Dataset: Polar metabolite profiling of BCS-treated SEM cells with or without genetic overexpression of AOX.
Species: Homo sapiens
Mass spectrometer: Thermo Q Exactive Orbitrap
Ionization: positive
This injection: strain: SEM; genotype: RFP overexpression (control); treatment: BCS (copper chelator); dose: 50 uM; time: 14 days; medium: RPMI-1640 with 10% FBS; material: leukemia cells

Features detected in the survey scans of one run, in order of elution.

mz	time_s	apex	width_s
237.195	43	5.2e5	59
125.096	55	4.1e4	75
182.190	68	2.6e5	45
199.216	70	7.1e4	33
209.012	73	4.5e4	94
211.180	76	4.6e4	58
382.875	81	4.6e4	83
884.535	104	4.8e5	6
336.324	104	4.2e5	13
387.288	104	2.1e5	6
361.272	104	1.4e5	6
389.303	104	1.1e5	6
885.539	106	5.9e5	6
241.059	106	5.2e5	10
603.532	106	4.6e5	9
339.287	106	3.2e5	10
909.539	106	3.1e5	7
816.570	106	3.0e5	4
280.262	106	2.7e5	6
599.501	106	2.5e5	4
243.054	106	2.0e5	7
575.499	106	2.0e5	6
810.520	106	1.8e5	9
932.617	106	1.4e5	6
864.563	106	1.4e5	4
90.065	107	5.6e5	4
680.472	107	5.5e5	7
777.553	107	3.8e5	7
87.839	107	3.4e5	7
660.552	107	2.6e5	6
774.534	107	2.5e5	6
876.550	107	2.4e5	4
179.125	107	2.1e5	52
87.950	107	1.5e5	6
313.272	107	1.2e5	4
98.617	107	1.0e5	6
436.340	108	6.0e5	7
90.177	108	5.5e5	4
722.505	108	5.2e5	10
81.393	108	5.2e5	12
691.305	108	5.1e5	7
672.267	108	4.4e5	6
646.251	108	3.3e5	6
610.178	108	3.0e5	7
637.300	108	3.0e5	6
71.085	108	2.7e5	10
85.170	108	2.6e5	9
167.033	108	2.4e5	7
80.502	108	2.3e5	9
83.392	108	1.5e5	6
820.613	110	6.1e5	12
85.393	110	5.8e5	9
700.565	110	4.7e5	7
884.606	110	4.2e5	9
882.593	110	3.9e5	9
92.732	110	3.7e5	7
190.049	110	3.6e5	7
758.212	110	3.2e5	9
83.616	110	3.1e5	6
648.624	110	2.7e5	25
92.508	110	2.4e5	6
880.579	110	2.2e5	10
84.395	111	6.1e5	10
87.175	111	5.4e5	10
864.635	111	5.1e5	9
82.951	111	4.8e5	7
870.987	111	4.4e5	7
462.965	111	4.4e5	7
778.530	111	4.2e5	12
764.548	111	3.9e5	12
818.598	111	3.9e5	9
89.840	111	3.6e5	12
92.956	111	3.4e5	9
818.562	111	3.2e5	7
822.629	111	3.1e5	15
87.286	111	3.1e5	6
449.147	111	3.0e5	6
84.731	111	3.0e5	6
78.503	111	3.0e5	6
85.398	111	2.8e5	9
338.340	111	2.4e5	18
83.062	111	2.3e5	9
738.503	111	2.2e5	7
71.085	111	2.1e5	6
85.841	111	2.1e5	9
690.535	113	5.8e5	10
502.039	113	5.7e5	10
742.568	113	5.0e5	9
392.252	113	4.8e5	10
728.516	113	4.3e5	9
740.551	113	4.2e5	12
712.520	113	4.0e5	6
81.617	113	4.0e5	10
78.173	113	3.8e5	13
303.230	113	3.2e5	13
714.537	113	2.6e5	7
87.174	113	2.6e5	9
81.170	113	2.4e5	7
81.616	113	2.3e5	13
86.065	113	2.3e5	7
688.520	113	2.2e5	10
776.570	114	5.8e5	6
321.240	114	5.7e5	10
87.397	114	5.5e5	10
84.396	114	5.4e5	6
449.347	114	3.7e5	7
692.515	114	3.5e5	12
184.069	114	3.3e5	15
84.731	114	3.3e5	7
397.176	114	3.2e5	7
305.246	114	2.9e5	9
409.279	114	2.6e5	7
87.734	116	5.8e5	15
275.112	116	5.2e5	7
306.124	116	4.5e5	10
308.278	116	4.2e5	9
352.319	116	3.2e5	15
664.523	116	3.1e5	10
438.376	116	2.9e5	13
250.999	116	2.8e5	9
89.952	116	2.8e5	10
78.779	116	2.1e5	7
205.158	117	5.8e5	12
294.226	117	5.3e5	6
402.188	117	4.3e5	9
721.585	117	4.0e5	18
294.262	117	3.6e5	7
277.236	117	3.3e5	9
281.174	117	3.0e5	12
255.122	117	2.9e5	10
267.195	117	2.5e5	7
233.153	117	2.1e5	7
149.107	119	5.0e5	10
162.076	119	4.6e5	7
101.059	119	4.5e5	10
729.585	119	4.2e5	7
265.179	119	4.0e5	9
310.221	119	3.8e5	7
424.024	119	3.4e5	6
439.351	119	3.1e5	10
367.266	119	2.6e5	7
890.649	119	2.5e5	15
387.191	119	2.5e5	6
251.200	119	2.5e5	7
354.247	119	2.4e5	6
292.109	119	2.1e5	6
181.122	119	2.0e5	19
260.164	120	5.3e5	9
106.013	120	5.2e5	7
279.179	120	5.0e5	7
811.661	120	4.9e5	15
319.225	120	4.5e5	7
78.285	120	4.4e5	10
972.725	120	4.2e5	13
290.170	120	3.4e5	7
195.138	120	3.2e5	13
359.147	120	2.9e5	6
256.226	120	1.9e5	13
728.551	120	1.5e5	9
501.113	122	5.5e5	10
209.153	122	5.3e5	12
191.164	122	4.9e5	9
193.158	122	4.6e5	10
316.210	122	4.3e5	10
278.093	122	4.2e5	9
487.097	122	4.0e5	10
235.153	122	3.8e5	10
370.277	122	3.7e5	9
255.158	122	3.6e5	7
785.642	122	3.1e5	18
269.138	122	3.1e5	7
175.148	122	3.1e5	10
330.335	122	2.9e5	10
225.195	122	2.8e5	7
272.185	122	2.7e5	12
269.210	122	2.6e5	9
541.146	122	2.4e5	10
249.184	122	2.3e5	13
759.626	122	2.3e5	12
211.132	122	2.1e5	18
123.116	122	1.7e5	22
302.195	122	1.6e5	6
167.106	123	4.8e5	7
123.080	123	4.4e5	19
326.252	123	4.3e5	9
234.133	123	3.0e5	13
221.138	123	2.7e5	6
91.053	123	2.7e5	9
225.148	123	2.7e5	9
249.169	123	2.6e5	7
185.117	123	2.6e5	10
508.374	123	2.5e5	9
312.114	123	2.5e5	15
482.322	123	2.4e5	10
202.143	123	2.3e5	9
115.075	123	2.2e5	19
284.184	123	2.1e5	6
532.438	123	2.0e5	114
946.708	123	1.9e5	18
245.137	123	1.6e5	6
207.158	125	3.5e5	9
312.237	125	3.2e5	7
173.080	125	3.2e5	12
113.059	125	2.6e5	7
397.303	125	2.1e5	13
544.339	125	1.8e5	6
517.329	125	1.6e5	9
165.090	125	1.2e5	16
241.169	126	5.1e5	9
787.656	126	5.0e5	27
393.157	126	4.9e5	6
114.037	126	4.8e5	7
373.059	126	2.9e5	7
153.090	126	2.6e5	16
97.064	126	1.3e5	9
121.101	126	1.0e5	12
473.081	128	5.9e5	12
815.690	128	5.5e5	27
258.205	128	4.4e5	9
252.059	128	3.5e5	6
233.078	128	3.3e5	7
288.216	128	2.5e5	10
608.383	128	2.4e5	7
220.132	128	2.4e5	9
285.093	128	2.1e5	18
117.054	128	2.0e5	6
210.148	128	1.9e5	12
243.158	128	1.8e5	6
510.354	128	1.7e5	7
336.200	128	1.6e5	7
159.065	128	1.4e5	6
240.195	129	4.8e5	9
281.195	129	4.7e5	9
564.355	129	3.3e5	9
200.164	129	2.7e5	15
274.201	129	2.2e5	9
169.085	129	1.9e5	19
150.127	129	1.8e5	21
186.148	129	1.6e5	12
169.122	129	1.4e5	12
229.143	129	1.4e5	13
520.331	131	5.1e5	9
230.117	131	2.5e5	7
371.324	131	2.5e5	9
191.127	131	2.4e5	12
155.106	131	2.4e5	21
240.143	131	1.9e5	9
139.075	131	1.8e5	21
286.200	131	1.6e5	15
270.169	131	1.6e5	6
230.138	131	1.6e5	15
168.138	131	1.5e5	18
329.242	131	1.4e5	7
288.289	131	1.3e5	7
164.107	131	1.0e5	6
348.063	132	3.9e5	19
173.132	132	3.4e5	7
138.127	132	3.1e5	7
202.180	132	2.6e5	19
395.993	132	2.6e5	6
346.155	132	2.3e5	9
413.019	132	2.3e5	7
245.188	132	2.1e5	6
174.112	132	1.9e5	9
282.146	132	1.9e5	6
72.044	132	1.7e5	6
139.111	132	1.7e5	15
214.143	132	1.6e5	9
149.117	132	1.6e5	16
491.038	132	1.5e5	7
95.085	132	1.5e5	10
184.052	132	1.4e5	6
310.110	132	1.3e5	10
245.174	134	4.9e5	7
274.273	134	4.1e5	13
294.154	134	3.7e5	6
277.127	134	3.3e5	7
183.101	134	3.2e5	21
227.177	134	3.0e5	6
124.112	134	2.9e5	7
136.112	134	2.3e5	28
414.297	134	2.1e5	7
191.143	134	2.1e5	18
345.284	134	1.9e5	7
331.257	134	1.8e5	6
190.159	134	1.7e5	6
120.080	134	1.6e5	7
230.247	134	1.5e5	6
347.252	134	1.3e5	6
322.184	134	1.2e5	6
517.119	135	3.0e5	7
238.044	135	2.9e5	6
179.091	135	2.8e5	6
432.308	135	2.8e5	9
247.087	135	2.6e5	7
499.098	135	2.2e5	6
450.319	135	2.2e5	7
327.981	135	2.0e5	6
240.232	135	1.6e5	6
187.082	135	1.2e5	6
166.122	135	1.1e5	15
223.153	137	4.4e5	6
164.074	137	3.2e5	6
267.180	137	2.0e5	7
87.623	137	1.9e5	13
974.740	137	1.6e5	21
123.099	137	1.3e5	13
158.096	137	1.2e5	9
270.102	137	9.3e4	15
327.200	138	3.7e5	6
275.232	138	3.5e5	6
165.112	138	2.9e5	6
252.157	138	2.6e5	9
249.134	138	2.5e5	6
149.132	138	2.2e5	6
165.102	138	1.9e5	9
200.128	138	1.8e5	15
253.164	138	1.6e5	9
128.070	138	1.3e5	27
159.112	138	1.2e5	12
310.248	140	5.5e5	7
260.185	140	5.2e5	12
233.124	140	5.1e5	6
251.175	140	4.7e5	7
313.966	140	4.6e5	6
357.237	140	4.3e5	7
451.061	140	4.0e5	7
219.056	140	3.2e5	4
219.112	140	3.1e5	7
555.041	140	2.7e5	4
202.086	140	2.4e5	9
156.138	140	2.3e5	18
298.163	140	2.1e5	9
152.107	140	2.1e5	13
227.211	140	2.0e5	10
131.118	140	1.9e5	31
142.122	140	1.9e5	24
155.118	140	1.8e5	9
185.117	140	1.6e5	9
144.138	140	1.5e5	102
213.148	140	1.5e5	12
153.102	140	1.5e5	10
126.091	140	1.5e5	6
260.149	140	1.5e5	10
156.102	140	1.4e5	17
340.209	140	1.4e5	10
154.122	140	1.2e5	15
185.128	140	1.2e5	96
280.153	140	9.8e4	12
313.174	140	8.9e4	88
118.122	140	8.5e4	75
170.154	141	5.7e5	6
367.004	141	5.4e5	4
174.148	141	5.3e5	7
470.066	141	4.9e5	7
262.150	141	4.8e5	4
242.174	141	4.4e5	7
404.073	141	4.4e5	8
152.143	141	4.2e5	4
149.071	141	4.1e5	24
343.111	141	4.1e5	4
179.128	141	4.1e5	6
341.169	141	4.0e5	7
186.112	141	3.3e5	7
216.122	141	2.9e5	6
274.150	141	2.6e5	4
305.155	141	2.6e5	4
156.080	141	2.6e5	12
135.116	141	2.5e5	9
251.148	141	2.5e5	4
209.138	141	2.3e5	12
136.075	141	2.0e5	15
243.054	141	1.9e5	22
244.154	141	1.9e5	16
246.169	141	1.8e5	13
226.143	141	1.6e5	9
215.138	141	1.6e5	8
196.169	141	1.5e5	6
168.102	141	1.4e5	7
137.059	141	1.4e5	8
227.127	141	1.4e5	6
128.107	141	1.1e5	24
125.107	141	1.1e5	12
228.122	141	1.0e5	17
274.164	141	8.7e4	12
199.133	141	8.4e4	11
253.154	141	8.4e4	23
119.089	141	8.3e4	91
133.086	143	5.1e5	12
177.112	143	3.3e5	14
283.029	143	2.2e5	20
195.076	143	1.6e5	8
543.065	143	1.6e5	12
212.149	144	5.6e5	14
184.133	144	3.1e5	12
183.112	144	2.5e5	14
194.117	144	1.8e5	100
142.086	144	1.2e5	42
116.143	144	1.0e5	105
195.113	144	8.8e4	14
